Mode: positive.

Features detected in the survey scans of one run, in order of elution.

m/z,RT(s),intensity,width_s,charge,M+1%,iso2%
117.934,6,1.6e1,2,-,-,-
102.011,6,7.1e0,5,-,-,-
130.007,6,5.1e0,7,-,-,-
145.934,7,2.8e1,3,-,-,-
241.883,7,1.7e1,4,-,-,-
115.960,7,7.6e0,6,-,-,-
275.886,7,6.1e0,3,-,-,-
186.958,7,3.7e1,4,-,-,-
303.873,7,7.1e0,5,-,-,-
241.889,8,1.3e1,5,-,-,-
156.970,9,8.1e0,4,-,-,-
111.022,9,8.1e0,4,-,-,-
102.090,9,3.0e0,5,-,-,-
186.961,10,3.6e1,7,-,-,-
139.024,10,4.8e0,6,-,-,-
275.898,10,4.7e0,4,-,-,-
139.961,11,1.5e1,4,-,-,-
297.086,12,5.9e0,3,-,-,-
163.098,12,4.1e0,6,-,-,-
143.959,12,3.1e1,11,-,-,-
141.001,13,8.1e0,4,-,-,-
182.978,14,1.1e1,5,-,-,-
100.512,14,3.0e0,5,-,-,-
118.943,14,1.1e1,11,-,-,-
135.942,14,1.1e1,8,-,-,-
115.967,14,1.0e1,3,-,-,-
107.954,14,1.0e1,5,-,-,-
179.064,14,4.1e0,4,-,-,-
114.078,15,5.1e0,5,-,-,-
102.013,15,8.1e0,7,-,-,-
137.968,17,4.1e0,8,-,-,-
145.929,17,2.5e1,4,-,-,-
158.002,17,1.2e1,6,-,-,-
107.949,18,8.1e0,4,-,-,-
139.027,19,3.0e0,5,-,-,-
130.010,20,7.1e0,6,-,-,-
144.957,20,4.5e0,5,-,-,-
186.959,20,4.2e1,21,-,-,-
126.955,20,2.2e0,3,-,-,-
135.947,22,1.4e1,5,-,-,-
115.965,23,4.6e0,5,-,-,-
142.964,23,1.8e1,6,-,-,-
453.760,24,5.1e0,5,-,-,-
145.959,25,1.9e1,6,-,-,-
143.958,25,2.7e1,3,-,-,-
200.975,25,3.1e0,4,-,-,-
158.011,26,1.2e1,5,-,-,-
114.974,27,8.1e0,5,-,-,-
139.016,27,3.0e0,4,-,-,-
146.937,27,2.3e0,5,-,-,-
281.056,28,6.1e0,4,-,-,-
115.969,28,6.1e0,6,-,-,-
137.967,28,5.1e0,5,-,-,-
143.960,29,3.0e1,9,-,-,-
142.966,29,1.4e1,5,-,-,-
146.933,29,8.1e0,5,-,-,-
149.955,30,8.3e0,6,-,-,-
101.974,30,3.8e0,3,-,-,-
453.790,31,5.2e0,4,-,-,-
243.883,31,3.0e0,4,-,-,-
117.935,31,2.7e1,15,-,-,-
163.943,31,1.1e1,6,-,-,-
107.951,31,7.1e0,3,-,-,-
101.050,31,3.0e0,3,-,-,-
158.003,32,1.2e1,10,-,-,-
135.946,32,1.5e1,5,-,-,-
139.962,33,1.3e1,16,-,-,-
140.990,33,1.2e1,6,-,-,-
186.956,33,3.3e1,5,-,-,-
114.973,34,1.7e1,3,-,-,-
111.028,34,7.1e0,3,-,-,-
297.075,34,7.1e0,5,-,-,-
184.989,34,6.1e0,4,-,-,-
153.944,35,3.0e0,6,-,-,-
130.007,36,7.1e0,5,-,-,-
102.017,36,5.1e0,5,-,-,-
156.964,37,7.9e0,5,-,-,-
102.011,37,5.1e0,5,-,-,-
139.967,37,1.3e1,3,-,-,-
107.956,37,9.1e0,4,-,-,-
154.966,37,4.9e0,4,-,-,-
135.947,38,1.1e1,5,-,-,-
118.941,38,1.1e1,2,-,-,-
112.957,38,8.1e0,5,-,-,-
128.032,38,4.7e0,3,-,-,-
137.963,38,4.2e0,5,-,-,-
241.883,38,1.1e1,3,-,-,-
275.897,39,5.1e0,5,-,-,-
412.776,39,3.0e0,3,-,-,-
128.953,39,3.8e1,4,-,-,-
145.933,40,3.4e1,4,-,-,-
209.937,41,7.1e0,3,-,-,-
152.041,42,2.9e1,4,-,-,-
130.023,42,2.4e1,5,-,-,-
129.140,42,1.3e1,5,-,-,-
100.025,42,4.0e1,4,-,-,-
613.872,42,3.8e1,3,-,-,-
528.878,42,2.7e1,2,-,-,-
450.902,42,1.9e1,3,-,-,-
215.915,43,4.2e1,3,-,-,-
475.780,43,3.8e1,4,-,-,-
556.854,43,3.3e1,3,-,-,-
560.823,43,2.1e1,3,-,-,-
483.844,43,1.8e1,4,-,-,-
587.814,43,1.8e1,4,-,-,-
116.984,43,1.8e1,4,-,-,-
473.843,43,1.5e1,3,-,-,-
568.841,43,1.1e1,4,-,-,-
269.949,43,4.1e1,4,-,-,-
330.851,43,3.9e1,4,-,-,-
442.877,43,3.8e1,3,-,-,-
245.869,43,2.2e1,3,-,-,-
156.970,43,5.1e0,3,-,-,-
852.593,48,3.9e1,2,-,-,-
221.032,52,2.3e1,4,-,-,-
709.231,56,2.0e1,5,-,-,-
1268.915,57,2.3e1,2,-,-,-
189.044,57,2.2e1,4,-,-,-
120.069,57,1.8e1,6,-,-,-
1067.318,57,3.6e1,4,-,-,-
1579.492,57,3.5e1,4,-,-,-
561.217,57,2.7e1,4,-,-,-
1225.368,58,3.0e1,4,2,110,-
115.036,58,1.9e1,3,-,-,-
475.179,58,1.5e1,4,-,-,-
542.132,58,4.3e1,3,-,-,-
414.049,58,4.0e1,8,-,-,-
247.045,58,3.9e1,6,-,-,-
293.063,58,2.8e1,4,-,-,-
1559.323,58,1.4e1,4,-,-,-
1139.237,59,3.8e1,3,-,-,-
1545.364,59,3.0e1,3,-,-,-
102.056,59,1.4e1,5,-,-,-
736.145,59,1.3e1,4,-,-,-
838.106,59,2.8e1,4,-,-,-
461.213,60,3.2e1,4,-,-,-
775.128,60,3.0e1,6,-,-,-
456.051,60,1.7e1,5,-,-,-
1119.239,60,1.1e1,3,-,-,-
1277.214,60,1.2e1,4,-,-,-
306.007,61,2.6e1,5,-,-,-
874.089,61,2.7e1,4,-,-,-
115.041,62,1.6e1,4,-,-,-
105.118,62,6.5e0,4,-,-,-
494.008,62,2.3e1,5,-,-,-
128.954,63,1.1e1,3,-,-,-
175.117,64,7.6e0,4,-,-,-
331.952,64,5.1e0,6,-,-,-
486.041,65,2.4e1,6,-,-,-
451.050,65,1.8e1,4,-,-,-
367.998,65,2.5e1,4,-,-,-
205.952,66,2.5e1,5,-,-,-
129.018,66,8.7e0,5,-,-,-
301.989,66,5.1e0,6,-,-,-
322.967,66,2.9e1,3,-,-,-
157.017,66,2.1e1,4,-,-,-
161.090,66,1.3e1,5,-,-,-
143.037,66,1.2e1,7,-,-,-
104.071,66,1.0e1,3,-,-,-
101.020,66,9.1e0,4,-,-,-
321.964,67,3.0e1,4,-,-,-
128.037,67,6.1e0,6,-,-,-
287.049,67,3.0e0,4,-,-,-
189.038,67,2.4e1,9,-,-,-
115.042,67,2.0e1,4,-,-,-
106.050,67,9.3e0,5,-,-,-
157.014,68,3.4e1,4,-,-,-
139.044,68,2.5e1,5,-,-,-
264.019,68,1.6e1,6,-,-,-
316.976,68,4.1e0,5,-,-,-
145.049,69,1.4e1,8,-,-,-
325.045,70,3.8e1,4,-,-,-
247.039,70,1.5e1,5,-,-,-
146.098,70,7.1e0,4,-,-,-
127.039,70,3.1e1,3,-,-,-
720.088,70,9.1e0,6,-,-,-
175.118,71,5.7e0,4,-,-,-
129.023,71,1.3e1,2,-,-,-
114.971,72,1.2e1,6,-,-,-
174.070,72,1.1e1,5,-,-,-
451.053,72,1.0e1,5,-,-,-
116.073,72,5.1e0,4,-,-,-
158.960,73,3.5e1,9,-,-,-
514.121,73,2.2e1,3,-,-,-
398.020,73,4.1e0,3,-,-,-
275.998,73,3.8e1,7,-,-,-
134.047,73,1.1e1,5,-,-,-
117.930,74,6.1e0,6,-,-,-
111.030,74,4.1e0,3,-,-,-
161.045,75,7.1e0,5,-,-,-
152.057,75,2.9e1,3,-,-,-
396.043,76,4.1e1,4,-,-,-
145.964,76,1.0e1,7,-,-,-
114.976,76,9.6e0,4,-,-,-
460.201,77,3.8e1,3,-,-,-
148.063,77,2.2e1,10,-,-,-
169.990,77,7.1e0,5,-,-,-
332.979,77,6.1e0,5,-,-,-
322.592,78,5.1e0,3,-,-,-
136.062,78,3.7e1,6,-,-,-
115.037,78,1.9e1,5,-,-,-
189.038,78,1.9e1,6,-,-,-
490.976,78,1.2e1,4,-,-,-
143.966,79,1.2e1,4,-,-,-
436.991,79,7.1e0,3,-,-,-
125.021,80,2.0e1,3,-,-,-
451.047,80,1.9e1,6,-,-,-
437.997,80,9.1e0,4,-,-,-
396.036,81,2.2e1,4,-,-,-
461.980,81,2.1e1,3,-,-,-
465.973,81,2.0e1,4,-,-,-
347.961,81,1.2e1,3,-,-,-
114.971,81,9.1e0,6,-,-,-
279.042,81,9.1e0,5,-,-,-
514.119,82,9.7e0,5,-,-,-
170.006,82,8.1e0,4,-,-,-
113.966,82,2.4e1,9,-,-,-
227.014,82,2.0e1,5,-,-,-
127.041,82,1.4e1,7,-,-,-
406.130,82,5.1e0,4,-,-,-
314.966,83,1.2e1,3,-,-,-
570.044,83,8.1e0,4,-,-,-
314.973,84,1.5e1,12,-,-,-
187.026,84,6.1e0,4,-,-,-
191.022,84,1.8e1,5,-,-,-
285.963,84,1.8e1,4,-,-,-
117.943,84,7.7e0,3,-,-,-
269.977,85,2.7e1,4,-,-,-
435.961,85,2.5e1,4,-,-,-
191.018,85,2.3e1,6,-,-,-
143.963,85,1.2e1,5,-,-,-
123.057,85,1.2e1,8,-,-,-
104.054,85,4.3e1,5,-,-,-
175.025,85,1.9e1,3,-,-,-
469.976,85,1.6e1,4,-,-,-
465.985,86,2.8e1,5,-,-,-
123.052,86,9.1e0,5,-,-,-
281.966,88,1.2e1,5,-,-,-
452.988,89,3.1e1,5,-,-,-
123.011,89,2.2e1,4,-,-,-
542.070,89,9.1e0,3,-,-,-
348.938,89,8.1e0,4,-,-,-
436.983,89,1.1e1,3,-,-,-
446.887,89,7.1e0,4,-,-,-
673.181,90,3.8e1,3,-,-,-
157.015,90,3.6e1,6,-,-,-
287.974,90,2.2e1,3,-,-,-
144.067,90,2.1e1,3,-,-,-
422.008,90,5.1e0,4,-,-,-
147.029,90,2.6e1,3,-,-,-
115.039,90,1.2e1,5,-,-,-
289.983,90,1.2e1,4,-,-,-
568.146,90,1.0e1,5,-,-,-
202.960,90,9.1e0,5,-,-,-
203.051,90,5.1e0,6,-,-,-
407.988,91,6.1e0,4,-,-,-
259.965,91,5.1e0,6,-,-,-
330.075,91,5.1e0,6,-,-,-
261.056,91,1.8e1,3,-,-,-
346.129,92,2.4e1,5,-,-,-
113.963,93,2.4e1,16,-,-,-
245.957,93,8.1e0,4,-,-,-
235.010,93,3.0e0,4,-,-,-
643.164,93,1.1e1,4,-,-,-
128.037,93,4.1e0,6,-,-,-
114.974,94,1.5e1,7,-,-,-
139.993,94,5.7e0,4,-,-,-
330.075,94,5.1e0,6,-,-,-
170.985,94,3.0e0,5,-,-,-
102.091,94,3.0e0,5,-,-,-
130.968,95,4.0e1,24,-,-,-
322.584,95,1.6e1,4,-,-,-
185.955,95,4.1e0,3,-,-,-
104.113,96,1.1e1,3,-,-,-
147.074,96,6.1e0,5,-,-,-
524.913,96,4.1e0,4,-,-,-
189.043,97,1.1e1,5,-,-,-
187.940,97,6.1e0,3,-,-,-
162.080,97,6.1e0,4,-,-,-
170.081,97,2.3e1,5,-,-,-
211.967,98,3.0e1,2,-,-,-
114.969,99,1.2e1,12,-,-,-
645.173,99,7.1e0,4,-,-,-
397.042,99,4.4e0,5,-,-,-
347.854,99,3.0e0,4,-,-,-
323.094,100,1.9e1,3,-,-,-
524.206,100,1.5e1,5,-,-,-
159.968,100,7.1e0,4,-,-,-
128.954,101,3.6e1,15,-,-,-
525.191,101,8.1e0,2,-,-,-
275.991,102,1.6e1,5,-,-,-
158.001,102,6.1e0,5,-,-,-
101.968,102,4.1e0,4,-,-,-
121.066,103,1.8e1,4,-,-,-
406.141,103,3.0e0,7,-,-,-
127.037,103,1.3e1,6,-,-,-
644.178,103,1.1e1,5,-,-,-
166.059,104,2.9e1,4,-,-,-
141.001,104,9.1e0,3,-,-,-
101.028,104,6.1e0,5,-,-,-
146.961,104,4.1e0,3,-,-,-
143.030,105,1.0e1,6,-,-,-
288.981,105,7.1e0,3,-,-,-
107.949,105,4.1e0,7,-,-,-
263.975,105,4.1e0,4,-,-,-
113.970,106,2.2e1,3,-,-,-
143.958,106,1.9e1,6,-,-,-
129.963,106,5.1e0,4,-,-,-
103.958,106,2.0e0,3,-,-,-
148.059,107,1.1e1,2,-,-,-
163.099,108,7.3e0,4,-,-,-
189.034,108,6.1e0,4,-,-,-
129.017,108,4.1e0,6,-,-,-
104.107,108,1.2e1,4,-,-,-
186.958,109,2.4e1,5,-,-,-
645.176,109,1.6e1,3,-,-,-
139.022,109,6.6e0,5,-,-,-
201.964,109,4.1e0,7,-,-,-
324.058,109,3.5e0,4,-,-,-
635.208,110,3.0e1,3,-,-,-
114.050,110,7.1e0,4,-,-,-
215.132,111,4.2e0,4,-,-,-
205.038,112,3.9e1,4,-,-,-
298.568,112,4.3e1,4,-,-,-
119.052,112,2.4e1,3,-,-,-
381.092,113,2.0e1,3,-,-,-
148.051,113,1.0e1,3,-,-,-
111.972,113,6.1e0,5,-,-,-
275.565,113,3.6e1,4,-,-,-
213.986,113,3.4e1,3,-,-,-
148.059,113,1.4e1,5,-,-,-
421.106,113,5.1e0,5,-,-,-
114.970,114,1.1e1,7,-,-,-
219.051,114,3.3e1,3,-,-,-
241.161,115,3.9e1,5,-,-,-
229.158,115,3.0e1,5,-,-,-
159.027,116,3.0e1,9,-,-,-
142.050,116,2.7e1,3,-,-,-
111.024,116,1.1e1,4,-,-,-
157.998,116,1.1e1,2,-,-,-
149.026,116,3.0e0,5,-,-,-
114.079,117,4.1e0,4,-,-,-
100.506,117,7.1e0,7,-,-,-
700.108,118,6.1e0,3,-,-,-
163.086,118,3.0e0,4,-,-,-
241.156,118,2.9e1,4,1,21,-
154.977,118,7.1e0,3,-,-,-
121.067,119,4.3e1,4,-,-,-
241.158,119,3.1e1,5,-,-,-
247.133,119,2.9e1,3,-,-,-
128.954,120,3.7e1,11,-,-,-
229.154,120,2.9e1,7,-,-,-
130.011,120,7.1e0,9,-,-,-
396.018,120,3.0e0,7,-,-,-
143.964,120,1.6e1,3,-,-,-
130.966,121,4.1e1,6,-,-,-
182.083,121,4.1e0,3,-,-,-
116.069,121,2.8e1,5,-,-,-
233.150,121,2.7e1,3,-,-,-
114.080,122,5.1e0,4,-,-,-
258.150,122,2.4e1,3,-,-,-
374.148,122,8.4e0,3,-,-,-
104.106,122,3.0e0,5,-,-,-
231.962,122,3.0e0,3,-,-,-
193.129,123,1.9e1,4,-,-,-
111.981,123,5.9e0,6,-,-,-
117.972,124,3.5e0,5,-,-,-
128.950,125,4.0e1,5,-,-,-
120.088,125,3.0e0,4,-,-,-
112.962,125,1.4e1,4,-,-,-
102.013,126,5.1e0,4,-,-,-
113.965,126,4.0e1,18,-,-,-
100.510,126,8.1e0,14,-,-,-
149.948,126,5.1e0,4,-,-,-
550.131,128,7.6e0,4,-,-,-
154.984,128,6.1e0,4,-,-,-
171.029,128,3.0e0,3,-,-,-
117.965,129,5.1e0,5,-,-,-
111.985,129,5.1e0,4,-,-,-
340.030,130,6.8e0,3,-,-,-
139.971,130,5.0e0,3,-,-,-
478.108,130,2.0e1,5,-,-,-
364.061,131,7.1e0,3,-,-,-
322.085,131,1.1e1,3,-,-,-
145.929,132,1.4e1,3,-,-,-
114.973,132,1.4e1,5,-,-,-
110.017,132,6.2e0,6,-,-,-
120.082,132,3.0e0,4,-,-,-
110.020,133,8.1e0,5,-,-,-
189.133,133,4.1e0,5,-,-,-
112.962,133,9.1e0,4,-,-,-
184.983,133,7.1e0,4,-,-,-
130.015,133,5.1e0,8,-,-,-
142.966,134,1.6e1,5,-,-,-
269.119,134,2.9e1,2,-,-,-
114.970,135,1.4e1,8,-,-,-
101.020,135,6.1e0,3,-,-,-
303.878,135,4.1e0,3,-,-,-
131.963,135,3.0e0,9,-,-,-
151.104,136,1.4e1,3,-,-,-
